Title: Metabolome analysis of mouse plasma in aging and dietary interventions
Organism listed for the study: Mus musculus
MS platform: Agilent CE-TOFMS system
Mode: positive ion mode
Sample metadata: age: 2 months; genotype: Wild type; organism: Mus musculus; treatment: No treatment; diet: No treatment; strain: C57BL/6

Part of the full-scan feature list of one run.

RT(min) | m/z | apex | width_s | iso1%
54.65 | 67.138 | 4.2e3 | 8 | -
54.67 | 55.037 | 1.1e4 | 21 | -
54.70 | 66.361 | 6.6e3 | 6 | -
54.71 | 65.977 | 9.1e3 | 4 | -
54.72 | 66.296 | 7.1e3 | 4 | -
54.72 | 116.996 | 5.1e3 | 9 | -
54.72 | 66.818 | 3.7e3 | 5 | -
54.73 | 135.023 | 3.2e3 | 11 | -
54.80 | 182.033 | 3.1e3 | 29 | -
54.81 | 116.986 | 4.7e3 | 6 | -
54.81 | 66.997 | 3.3e3 | 5 | -
54.85 | 66.024 | 9.0e3 | 6 | -
54.85 | 117.010 | 2.8e3 | 5 | -
54.88 | 66.992 | 3.2e3 | 5 | -
54.89 | 116.996 | 4.8e3 | 8 | -
54.90 | 151.089 | 4.2e3 | 8 | -
54.92 | 66.794 | 3.7e3 | 3 | -
54.93 | 65.940 | 9.6e3 | 5 | -
54.95 | 67.285 | 2.7e3 | 5 | -
